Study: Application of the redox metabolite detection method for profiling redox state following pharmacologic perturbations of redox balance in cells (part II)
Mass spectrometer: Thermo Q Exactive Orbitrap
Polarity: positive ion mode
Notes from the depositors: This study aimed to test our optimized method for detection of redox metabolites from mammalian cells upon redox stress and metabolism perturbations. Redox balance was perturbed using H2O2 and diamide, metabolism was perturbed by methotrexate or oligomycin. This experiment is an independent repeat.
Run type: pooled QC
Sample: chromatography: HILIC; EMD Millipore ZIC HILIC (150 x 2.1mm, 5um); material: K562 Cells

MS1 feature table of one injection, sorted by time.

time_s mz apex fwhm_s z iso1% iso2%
1090 178.130 3.0e4 18 - - -
1090 262.143 2.7e4 11 - - -
1092 146.159 5.7e4 39 - - -
1092 212.084 4.3e4 13 - - -
1092 144.174 3.0e4 26 - - -
1092 227.175 3.0e4 28 - - -
1092 298.921 3.0e4 39 - - -
1092 199.996 2.8e4 22 - - -
1092 284.919 2.7e4 33 - - -
1092 211.107 2.6e4 9 - - -
1094 273.959 5.2e4 35 - - -
1094 117.091 3.6e4 59 - - -
1094 257.967 3.0e4 11 - - -
1094 185.117 2.8e4 37 - - -
1096 684.200 3.8e4 79 - - -
1096 447.346 3.5e4 48 - - -
1096 86.060 3.4e4 44 - - -
1096 244.934 3.2e4 33 - - -
1096 256.263 3.1e4 28 - - -
1096 258.928 3.0e4 46 - - -
1096 758.217 2.8e4 24 - - -
1096 240.930 2.7e4 18 - - -
1098 196.966 3.9e4 68 - - -
1098 582.271 3.2e4 42 - - -
1098 215.157 2.9e4 28 - - -
1098 138.055 2.6e4 15 - - -
1101 209.153 3.9e4 77 - - -
1101 236.112 3.7e4 98 - - -
1101 198.123 3.2e4 46 - - -
1101 174.947 3.0e4 39 - - -
1101 102.091 2.8e4 22 - - -
1101 162.099 2.6e4 11 - - -
1103 187.944 3.7e4 83 - - -
1103 228.933 2.8e4 28 - - -
1103 220.897 2.6e4 26 - - -
1105 178.956 3.1e4 44 - - -
1105 212.032 3.1e4 90 - - -
1105 358.232 2.9e4 24 - - -
1105 262.143 2.6e4 26 - - -
1105 111.117 2.6e4 15 - - -
1107 181.939 6.1e4 39 - - -
1107 84.044 2.9e4 11 - - -
1107 332.998 2.9e4 11 - - -
1109 284.926 3.0e4 53 - - -
1109 170.117 2.8e4 42 - - -
1109 185.940 2.6e4 13 - - -
1112 296.925 1.2e5 140 - - -
1112 120.972 1.0e5 357 - - -
1112 198.962 6.1e4 105 - - -
1112 146.170 4.7e4 11 - - -
1112 434.333 4.2e4 44 - - -
1112 185.153 3.2e4 15 - - -
1112 227.175 3.2e4 24 - - -
1112 207.159 3.1e4 35 - - -
1112 280.910 2.8e4 31 - - -
1114 136.950 9.5e4 269 - - -
1114 362.897 5.6e4 77 - - -
1114 300.903 3.7e4 28 - - -
1114 106.086 3.0e4 26 - - -
1114 180.102 3.0e4 24 - - -
1114 89.060 2.8e4 24 - - -
1116 284.919 4.0e4 22 - - -
1116 277.179 3.4e4 44 - - -
1116 285.199 3.2e4 26 - - -
1116 318.900 3.2e4 9 - - -
1116 74.060 2.8e4 22 - - -
1118 236.896 3.8e4 20 - - -
1118 213.094 3.5e4 33 - - -
1118 124.041 3.4e4 28 - - -
1118 285.182 2.6e4 13 - - -
1120 120.023 5.1e4 145 - - -
1120 146.171 4.7e4 13 - - -
1120 177.148 4.3e4 41 - - -
1120 211.169 3.3e4 50 - - -
1120 156.076 3.0e4 11 - - -
1120 200.938 2.8e4 20 - - -
1123 218.948 1.3e5 81 - - -
1123 250.187 4.0e4 63 - - -
1123 214.939 3.2e4 68 - - -
1125 260.879 4.4e4 92 - - -
1125 306.901 4.0e4 20 - - -
1125 280.910 3.9e4 13 - - -
1125 101.060 3.7e4 50 - - -
1125 183.101 3.6e4 26 - - -
1125 550.216 3.2e4 22 - - -
1125 203.955 3.1e4 15 - - -
1127 242.913 4.7e4 13 - - -
1127 119.039 3.8e4 50 - - -
1127 197.153 3.0e4 39 - - -
1127 113.060 2.7e4 11 - - -
1129 268.893 1.8e5 50 - - -
1129 186.912 1.5e5 37 - - -
1129 171.099 5.6e4 107 - - -
1129 162.953 4.6e4 22 - - -
1129 188.941 4.4e4 99 - - -
1129 153.127 3.7e4 17 - - -
1129 240.930 3.4e4 13 - - -
1129 346.894 2.6e4 9 - - -
1131 308.885 1.7e5 20 - - -
1131 358.879 1.6e5 15 - - -
1131 398.871 1.5e5 15 - - -
1131 226.904 1.4e5 17 - - -
1131 464.843 1.4e5 15 - - -
1131 414.849 1.1e5 15 - - -
1131 266.896 9.7e4 17 - - -
1131 312.907 6.4e4 17 - - -
1131 146.159 6.3e4 15 - - -
1131 586.785 5.7e4 24 - - -
1131 378.904 5.1e4 15 - - -
1131 332.900 4.5e4 15 - - -
1131 398.839 3.9e4 11 - - -
1131 272.914 3.3e4 9 - - -
1131 191.127 3.1e4 9 - - -
1131 111.117 3.1e4 22 - - -
1133 286.927 1.3e5 13 - - -
1133 570.808 1.1e5 15 - - -
1133 418.870 6.9e4 13 - - -
1133 332.868 6.8e4 17 - - -
1133 480.821 6.8e4 13 - - -
1133 352.899 5.0e4 13 - - -
1133 524.835 4.7e4 15 - - -
1133 550.813 4.7e4 13 - - -
1133 113.107 4.4e4 37 - - -
1133 482.822 3.8e4 11 - - -
1133 782.733 3.4e4 9 - - -
1133 155.118 3.1e4 13 - - -
1133 198.112 3.1e4 13 - - -
1136 484.843 9.9e4 13 - - -
1136 444.851 8.0e4 15 - - -
1136 584.797 6.5e4 13 - - -
1136 263.145 6.2e4 63 - - -
1136 128.947 5.6e4 22 - - -
1136 508.826 4.4e4 11 - - -
1136 684.200 4.2e4 55 1 57 -
1136 561.806 4.1e4 11 - - -
1136 692.747 4.0e4 9 - - -
1136 186.149 3.6e4 22 - - -
1136 304.174 2.6e4 24 - - -
1138 572.803 6.0e4 30 - - -
1138 445.119 4.3e4 37 - - -
1138 496.819 3.5e4 11 - - -
1138 204.226 3.1e4 33 - - -
1138 198.123 2.8e4 20 - - -
1138 626.785 2.7e4 9 - - -
1140 833.783 1.0e5 26 - - -
1140 678.770 8.6e4 30 - - -
1140 583.275 6.6e4 35 - - -
1140 487.840 5.8e4 35 - - -
1140 89.107 5.5e4 52 - - -
1140 96.957 3.5e4 9 - - -
1140 193.158 2.7e4 9 - - -
1142 760.791 1.5e5 30 - - -
1142 698.764 1.4e5 30 - - -
1142 603.818 1.3e5 30 - - -
1142 561.827 1.2e5 26 - - -
1142 623.827 1.2e5 30 - - -
1142 844.772 1.1e5 28 - - -
1142 550.837 9.7e4 30 - - -
1142 716.828 8.1e4 33 - - -
1142 685.827 7.4e4 30 - - -
1142 497.854 6.9e4 28 - - -
1142 773.755 6.3e4 17 - - -
1142 217.104 5.5e4 11 - - -
1142 132.065 3.9e4 155 - - -
1142 193.143 3.7e4 35 - - -
1142 400.243 3.6e4 9 - - -
1142 226.158 3.4e4 24 - - -
1142 116.070 3.3e4 77 - - -
1142 174.992 3.1e4 44 - - -
1142 550.216 3.0e4 15 - - -
1142 74.060 2.9e4 11 - - -
1144 826.737 1.7e5 30 - - -
1144 625.786 1.4e5 17 - - -
1144 665.819 1.4e5 30 - - -
1144 358.891 1.4e5 35 - - -
1144 749.800 1.3e5 26 - - -
1144 128.948 1.2e5 20 - - -
1144 718.800 1.1e5 26 - - -
1144 235.920 1.1e5 30 - - -
1144 612.836 1.1e5 20 - - -
1144 519.838 1.1e5 30 - - -
1144 711.754 9.3e4 24 - - -
1144 296.051 6.6e4 22 - - -
1144 128.960 6.3e4 13 - - -
1144 212.935 5.9e4 17 - - -
1144 128.992 5.2e4 13 - - -
1144 853.790 4.6e4 20 - - -
1144 261.130 4.1e4 22 - - -
1144 213.159 4.0e4 33 - - -
1144 139.050 3.1e4 11 - - -
1147 314.902 1.7e5 35 - - -
1147 166.975 1.7e5 20 - - -
1147 822.791 1.4e5 26 - - -
1147 791.791 1.2e5 26 - - -
1147 687.799 1.1e5 28 - - -
1147 813.773 9.6e4 28 - - -
1147 740.783 8.5e4 24 - - -
1147 793.763 8.2e4 26 - - -
1147 954.681 7.9e4 28 - - -
1147 413.859 7.1e4 22 - - -
1147 727.818 6.5e4 26 - - -
1147 939.746 6.4e4 22 - - -
1147 877.745 6.4e4 26 - - -
1147 811.800 5.2e4 22 - - -
1147 895.782 4.2e4 11 - - -
1147 884.790 3.5e4 26 - - -
1147 976.663 3.1e4 22 - - -
1147 261.242 2.6e4 9 - - -
1149 128.958 1.6e5 20 - - -
1149 928.756 1.3e5 26 - - -
1149 594.799 1.3e5 30 - - -
1149 634.819 1.1e5 26 - - -
1149 435.854 1.1e5 30 - - -
1149 632.846 1.1e5 33 - - -
1149 709.782 1.0e5 24 - - -
1149 696.818 9.7e4 30 - - -
1149 855.764 9.4e4 24 - - -
1149 526.882 8.9e4 35 - - -
1149 548.864 8.7e4 35 - - -
1149 380.898 8.0e4 35 - - -
1149 643.836 7.5e4 33 - - -
1149 815.745 7.1e4 26 - - -
1149 256.058 6.9e4 22 - - -
1149 769.809 6.8e4 26 - - -
1149 864.782 6.8e4 22 - - -
1149 835.755 6.8e4 26 - - -
1149 477.845 6.4e4 20 - - -
1149 252.025 6.2e4 15 - - -
1149 890.707 4.4e4 24 - - -
1149 265.179 3.5e4 11 - - -
1149 207.159 3.3e4 20 - - -
1151 605.791 1.6e5 26 - - -
1151 499.827 1.4e5 28 - - -
1151 742.754 1.4e5 28 - - -
1151 738.810 1.3e5 30 - - -
1151 656.801 1.3e5 26 - - -
1151 581.837 1.2e5 28 - - -
1151 729.792 1.1e5 26 - - -
1151 906.773 1.0e5 28 - - -
1151 667.792 1.0e5 28 - - -
1151 824.764 1.0e5 24 - - -
1151 275.913 9.5e4 33 - - -
1151 354.894 9.0e4 33 - - -
1151 875.772 8.6e4 22 - - -
1151 866.755 8.3e4 24 - - -
1151 886.764 8.0e4 26 - - -
1151 276.914 7.1e4 30 - - -
1151 762.764 7.1e4 26 - - -
1151 261.120 7.0e4 52 - - -
1151 950.736 6.3e4 24 - - -
1151 908.745 6.2e4 15 - - -
1151 236.921 6.2e4 24 - - -
1151 689.771 6.0e4 22 - - -
1151 910.720 5.7e4 28 - - -
1151 398.884 5.6e4 28 - - -
1151 846.745 5.4e4 9 - - -
1151 317.191 5.1e4 30 - - -
1151 447.346 4.7e4 41 - - -
1151 157.083 4.6e4 22 - - -
1151 425.286 3.5e4 22 - - -
1151 117.091 3.5e4 13 - - -
1151 959.753 3.4e4 15 - - -
1153 464.881 1.6e5 33 - - -
1153 780.801 1.3e5 24 - - -
1153 802.782 1.2e5 26 - - -
1153 645.809 1.2e5 22 - - -
1153 583.810 1.1e5 26 - - -
1153 420.866 1.1e5 35 - - -
1153 751.772 1.0e5 24 - - -
1153 771.781 9.9e4 30 - - -
1153 848.717 9.6e4 28 - - -
1153 932.699 7.7e4 24 - - -
1153 917.765 7.6e4 20 - - -
1153 837.724 7.1e4 26 - - -
1153 870.700 6.0e4 28 - - -
1153 466.855 5.7e4 26 - - -
1153 800.809 4.9e4 26 - - -
1153 731.753 4.4e4 20 - - -
1153 528.855 4.2e4 28 - - -
1153 753.743 4.2e4 24 - - -
1153 421.334 4.1e4 57 - - -
1153 128.107 3.5e4 39 - - -
1153 899.727 3.5e4 13 - - -
1153 116.070 3.5e4 9 - - -
1153 941.715 2.9e4 9 - - -
1153 181.122 2.7e4 11 - - -
1153 901.699 2.6e4 9 - - -
1155 707.809 1.5e5 24 - - -
1155 119.085 1.3e5 72 - - -
1155 466.840 1.2e5 30 - - -
1155 700.762 6.6e4 30 - - -
1155 601.846 6.4e4 26 - - -
1155 393.863 4.6e4 28 - - -
1155 690.760 3.8e4 11 - - -
1155 84.044 3.5e4 39 - - -
1155 101.060 3.3e4 46 - - -
1157 539.846 7.9e4 30 - - -
1157 647.778 4.7e4 33 - - -
1157 135.080 4.0e4 15 - - -
1157 147.171 3.2e4 11 - - -
1157 758.218 2.9e4 9 - - -
1160 531.815 7.9e4 37 - - -
1160 488.831 7.0e4 15 - - -
1160 584.798 7.0e4 22 - - -
1160 551.812 6.5e4 20 - - -
1160 343.144 6.3e4 39 - - -
1160 524.835 4.0e4 17 - - -
1160 125.090 3.8e4 92 - - -
1160 496.819 3.7e4 20 - - -
1160 280.104 3.5e4 9 - - -
1160 117.091 3.4e4 15 - - -
1160 668.779 3.2e4 9 - - -
1162 676.770 8.7e4 17 - - -
1162 498.830 7.3e4 15 - - -
1162 508.826 5.9e4 15 - - -
1162 590.807 5.6e4 22 - - -
1162 550.813 5.4e4 15 - - -
1162 637.776 5.2e4 9 - - -
1162 485.828 4.5e4 11 - - -
1162 482.822 4.2e4 17 - - -
1162 604.792 3.7e4 22 - - -
1162 758.718 3.4e4 15 - - -
1164 444.851 9.4e4 15 - - -
1164 378.878 9.1e4 24 - - -
1164 652.755 7.5e4 22 - - -
1164 418.870 6.5e4 26 - - -
1164 692.747 4.3e4 17 - - -
1164 656.776 4.2e4 17 - - -
1164 217.104 4.1e4 11 - - -
1164 153.050 3.7e4 37 - - -
1164 383.217 3.0e4 35 - - -
1166 358.879 1.6e5 20 - - -
1166 464.843 1.3e5 20 1 20 -
1166 546.792 1.0e5 26 - - -
1166 530.813 7.4e4 11 - - -
1166 332.868 6.4e4 22 - - -
1166 480.820 5.6e4 28 - - -
1166 332.900 5.0e4 17 - - -
1166 352.899 4.7e4 24 - - -
1166 782.732 4.3e4 13 - - -
1166 454.841 4.1e4 15 - - -
1166 600.282 3.8e4 26 - - -
1166 294.905 3.6e4 15 - - -
1166 550.216 3.2e4 28 - - -
1166 360.877 3.1e4 9 - - -
1168 308.885 1.6e5 24 - - -
1168 484.894 1.1e5 24 - - -
1168 206.943 6.0e4 68 - - -
1168 378.904 5.6e4 17 - - -
1168 538.805 4.3e4 11 - - -
1168 250.187 4.0e4 26 - - -
1168 228.934 3.9e4 9 - - -
1168 290.268 3.4e4 28 - - -
1168 504.835 3.4e4 11 - - -
1168 346.894 2.8e4 9 - - -
1168 391.283 2.7e4 9 - - -
1171 186.912 1.4e5 20 - - -
1171 374.856 1.3e5 24 - - -
1171 266.896 1.0e5 22 - - -
1171 242.914 4.7e4 17 - - -
1171 149.059 3.5e4 48 - - -
1171 185.153 3.0e4 9 - - -
1171 138.055 3.0e4 24 - - -
1171 102.091 2.9e4 11 - - -
1171 272.914 2.7e4 11 - - -
1171 155.118 2.6e4 11 - - -
1171 187.944 2.6e4 20 - - -
1171 159.168 2.6e4 13 - - -
1173 218.948 7.5e4 18 - - -
1173 300.644 4.7e4 11 - - -
1173 568.782 4.6e4 13 - - -
1173 306.902 4.5e4 13 - - -
1173 162.953 4.2e4 20 - - -
1173 188.941 3.9e4 15 - - -
1173 284.920 3.5e4 15 - - -
1173 100.024 3.4e4 31 - - -
1173 131.162 3.0e4 17 - - -
1173 260.911 2.9e4 9 - - -
1173 296.925 2.8e4 9 - - -
1173 74.060 2.8e4 31 - - -
1173 213.184 2.6e4 11 - - -
1175 462.819 6.7e4 11 - - -
1175 146.171 5.1e4 13 - - -
1175 502.811 4.8e4 13 - - -
1175 434.333 3.7e4 24 - - -
1175 197.017 2.6e4 11 - - -
1177 356.855 1.5e5 11 - - -
1177 396.847 1.1e5 13 - - -
1177 334.873 5.5e4 13 - - -
1177 242.878 4.2e4 9 - - -
1177 192.138 4.1e4 59 - - -
1177 302.901 3.7e4 9 - - -
1177 684.199 3.2e4 11 - - -
1177 355.069 3.1e4 20 - - -
1177 252.889 2.7e4 9 - - -
1177 328.882 2.7e4 11 - - -
1177 280.162 2.6e4 15 - - -
1179 146.925 1.2e5 15 - - -
1179 372.829 1.1e5 11 - - -
1179 218.895 8.2e4 11 - - -
